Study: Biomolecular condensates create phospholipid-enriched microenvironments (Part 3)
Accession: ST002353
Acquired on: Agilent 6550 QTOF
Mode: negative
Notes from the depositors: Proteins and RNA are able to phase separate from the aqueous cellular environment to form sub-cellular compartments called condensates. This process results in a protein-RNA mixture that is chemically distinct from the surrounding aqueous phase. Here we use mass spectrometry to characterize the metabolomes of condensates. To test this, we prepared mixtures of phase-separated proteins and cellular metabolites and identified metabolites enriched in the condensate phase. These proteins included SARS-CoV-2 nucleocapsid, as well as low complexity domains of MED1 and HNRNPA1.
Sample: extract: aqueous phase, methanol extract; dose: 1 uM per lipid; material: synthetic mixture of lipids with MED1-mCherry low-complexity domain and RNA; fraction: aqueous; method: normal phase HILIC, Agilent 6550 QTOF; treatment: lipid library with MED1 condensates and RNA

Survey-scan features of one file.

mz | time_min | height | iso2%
235.133 | 18.76 | 4.8e3 | -
364.891 | 18.77 | 5.8e3 | -
303.012 | 18.77 | 5.1e3 | -
151.076 | 18.77 | 5.1e3 | -
313.931 | 18.79 | 2.4e4 | -
195.066 | 18.79 | 1.0e4 | -
437.023 | 18.79 | 7.1e3 | -
72.993 | 18.79 | 6.1e3 | -
256.958 | 18.79 | 5.8e3 | -
281.137 | 18.79 | 5.2e3 | -
194.939 | 18.79 | 4.9e3 | -
175.956 | 18.79 | 4.4e3 | -
235.953 | 18.81 | 2.2e4 | -
354.945 | 18.81 | 1.4e4 | -
396.930 | 18.81 | 1.4e4 | -
415.109 | 18.81 | 8.2e3 | -
142.996 | 18.81 | 7.3e3 | -
100.934 | 18.81 | 7.3e3 | -
306.908 | 18.81 | 7.2e3 | -
211.973 | 18.81 | 5.9e3 | -
269.139 | 18.82 | 1.9e4 | -
247.941 | 18.82 | 1.2e4 | -
227.129 | 18.82 | 1.1e4 | -
277.145 | 18.82 | 7.4e3 | -
254.908 | 18.82 | 5.4e3 | -
178.994 | 18.82 | 4.7e3 | -
314.928 | 18.84 | 2.6e4 | -
68.996 | 18.84 | 2.4e4 | -
242.148 | 18.84 | 2.3e4 | -
286.912 | 18.84 | 2.0e4 | -
157.123 | 18.84 | 1.0e4 | -
75.008 | 18.84 | 7.5e3 | -
545.117 | 18.84 | 7.3e3 | -
430.835 | 18.84 | 5.8e3 | -
277.969 | 18.84 | 5.2e3 | -
300.928 | 18.84 | 5.0e3 | -
359.046 | 18.86 | 2.6e4 | -
251.093 | 18.86 | 2.5e4 | -
269.248 | 18.86 | 1.3e4 | -
154.063 | 18.86 | 7.5e3 | -
185.155 | 18.86 | 6.6e3 | -
179.071 | 18.86 | 5.9e3 | -
234.978 | 18.86 | 5.7e3 | -
224.948 | 18.86 | 5.4e3 | -
287.912 | 18.86 | 5.1e3 | -
169.964 | 18.86 | 4.9e3 | -
370.868 | 18.87 | 1.8e4 | -
255.161 | 18.87 | 1.3e4 | -
311.902 | 18.87 | 9.7e3 | -
118.993 | 18.87 | 9.6e3 | -
284.268 | 18.87 | 6.4e3 | -
467.140 | 18.89 | 3.8e4 | 17
210.932 | 18.89 | 2.8e4 | -
246.994 | 18.89 | 2.4e4 | -
244.984 | 18.89 | 1.8e4 | -
73.029 | 18.89 | 1.6e4 | -
561.113 | 18.89 | 1.5e4 | -
226.989 | 18.89 | 1.2e4 | -
481.155 | 18.89 | 1.2e4 | -
288.909 | 18.89 | 1.1e4 | -
120.960 | 18.89 | 7.5e3 | -
324.920 | 18.89 | 5.8e3 | -
278.962 | 18.89 | 5.0e3 | -
497.151 | 18.91 | 3.6e4 | 19
131.035 | 18.91 | 3.4e4 | -
276.969 | 18.91 | 3.3e4 | -
237.113 | 18.91 | 2.5e4 | -
260.956 | 18.91 | 1.4e4 | -
980.016 | 18.91 | 1.0e4 | -
213.186 | 18.91 | 9.2e3 | -
326.030 | 18.91 | 6.9e3 | -
379.252 | 18.91 | 5.8e3 | -
360.046 | 18.91 | 5.8e3 | -
347.066 | 18.91 | 5.5e3 | -
164.986 | 18.91 | 4.8e3 | -
293.946 | 18.91 | 4.3e3 | -
234.922 | 18.92 | 1.9e4 | -
220.991 | 18.92 | 1.3e4 | -
109.997 | 18.92 | 1.2e4 | -
143.072 | 18.92 | 9.6e3 | -
156.946 | 18.92 | 9.1e3 | -
209.934 | 18.92 | 8.2e3 | -
129.092 | 18.92 | 5.9e3 | -
269.104 | 18.92 | 5.8e3 | -
371.868 | 18.92 | 5.2e3 | -
474.849 | 18.92 | 5.0e3 | -
218.990 | 18.92 | 4.9e3 | -
376.987 | 18.92 | 4.8e3 | -
121.031 | 18.94 | 1.6e4 | -
227.092 | 18.94 | 1.5e4 | -
257.139 | 18.94 | 1.3e4 | -
186.085 | 18.94 | 9.6e3 | -
236.106 | 18.94 | 6.7e3 | -
132.924 | 18.94 | 6.7e3 | -
352.858 | 18.94 | 6.0e3 | -
308.998 | 18.94 | 5.5e3 | -
42.002 | 18.94 | 5.4e3 | -
183.005 | 18.94 | 5.1e3 | -
238.980 | 18.94 | 5.0e3 | -
350.065 | 18.94 | 4.5e3 | -
277.181 | 18.95 | 3.8e4 | -
116.928 | 18.95 | 2.6e4 | -
152.007 | 18.95 | 1.2e4 | -
120.976 | 18.95 | 8.8e3 | -
233.979 | 18.95 | 6.9e3 | -
369.192 | 18.95 | 6.5e3 | -
182.964 | 18.95 | 6.3e3 | -
374.894 | 18.95 | 6.1e3 | -
239.091 | 18.95 | 6.1e3 | -
105.017 | 18.95 | 5.8e3 | -
253.107 | 18.95 | 5.1e3 | -
168.964 | 18.97 | 3.8e4 | -
294.179 | 18.97 | 3.6e4 | -
207.139 | 18.97 | 3.4e4 | -
484.138 | 18.97 | 3.3e4 | -
234.158 | 18.97 | 3.1e4 | -
281.103 | 18.97 | 1.9e4 | -
325.168 | 18.97 | 1.6e4 | -
294.890 | 18.97 | 9.9e3 | -
129.019 | 18.97 | 9.4e3 | -
174.041 | 18.97 | 9.3e3 | -
215.005 | 18.97 | 8.9e3 | -
159.066 | 18.97 | 7.8e3 | -
197.081 | 18.97 | 7.5e3 | -
134.992 | 18.97 | 7.2e3 | -
182.986 | 18.97 | 6.7e3 | -
61.018 | 18.99 | 2.0e4 | -
170.083 | 18.99 | 1.3e4 | -
247.170 | 18.99 | 1.2e4 | -
161.020 | 18.99 | 8.6e3 | -
312.900 | 18.99 | 8.0e3 | -
255.123 | 18.99 | 5.6e3 | -
453.998 | 19.00 | 2.6e4 | -
295.156 | 19.00 | 1.2e4 | -
170.018 | 19.00 | 9.7e3 | -
306.962 | 19.00 | 8.5e3 | -
297.170 | 19.00 | 8.1e3 | -
34.968 | 19.00 | 7.4e3 | -
279.159 | 19.00 | 6.8e3 | -
737.047 | 19.00 | 6.5e3 | -
195.906 | 19.00 | 5.9e3 | -
340.000 | 19.02 | 3.0e4 | -
153.056 | 19.02 | 1.7e4 | -
168.989 | 19.02 | 1.6e4 | -
95.980 | 19.02 | 1.5e4 | -
468.014 | 19.02 | 1.3e4 | -
272.088 | 19.02 | 1.2e4 | -
199.098 | 19.02 | 1.2e4 | -
199.134 | 19.02 | 9.6e3 | -
317.041 | 19.02 | 8.6e3 | -
295.183 | 19.02 | 7.8e3 | -
127.076 | 19.04 | 3.3e4 | -
271.941 | 19.04 | 8.1e3 | -
324.190 | 19.05 | 1.7e4 | -
275.165 | 19.07 | 2.0e4 | -
352.912 | 19.09 | 1.3e4 | -
42.999 | 19.10 | 1.9e4 | -
157.001 | 19.12 | 2.0e4 | -
304.115 | 19.14 | 1.5e4 | -
307.191 | 19.15 | 2.7e4 | -
307.154 | 19.15 | 1.8e4 | -
311.176 | 19.15 | 1.7e4 | -
419.174 | 19.17 | 1.8e4 | -
320.118 | 19.19 | 2.9e4 | -
156.003 | 19.20 | 2.9e4 | -
88.988 | 19.22 | 2.0e4 | -
286.952 | 19.22 | 1.8e4 | -
261.073 | 19.42 | 2.3e4 | -
145.540 | 19.43 | 3.7e4 | -
234.158 | 20.08 | 2.3e4 | -
288.950 | 20.16 | 2.8e4 | -
234.922 | 20.25 | 2.1e4 | -
251.129 | 20.43 | 2.2e4 | -
369.060 | 20.44 | 3.3e4 | -
473.034 | 20.46 | 2.6e4 | -
351.050 | 20.53 | 3.8e4 | -
234.158 | 20.54 | 2.4e4 | -
76.970 | 20.54 | 2.3e4 | -
277.181 | 20.54 | 2.3e4 | -
486.878 | 20.64 | 2.1e4 | -
239.129 | 20.73 | 2.2e4 | -
174.956 | 20.76 | 2.4e4 | -
395.921 | 20.92 | 2.2e4 | -
562.857 | 20.96 | 2.2e4 | -
239.129 | 20.99 | 2.2e4 | -
289.272 | 21.14 | 3.6e4 | -
174.956 | 21.17 | 2.4e4 | -
123.013 | 21.20 | 2.2e4 | -
356.006 | 21.22 | 2.6e4 | -
289.278 | 21.27 | 3.5e4 | -
76.970 | 21.27 | 2.2e4 | -
277.181 | 21.29 | 2.5e4 | -
239.129 | 21.32 | 2.5e4 | -
405.158 | 21.34 | 2.3e4 | -
232.979 | 21.39 | 2.0e4 | -
289.270 | 21.47 | 2.9e4 | -
345.999 | 21.82 | 3.7e4 | -
76.970 | 21.98 | 1.9e4 | -
288.950 | 22.16 | 1.8e4 | -
488.052 | 22.16 | 1.6e4 | -
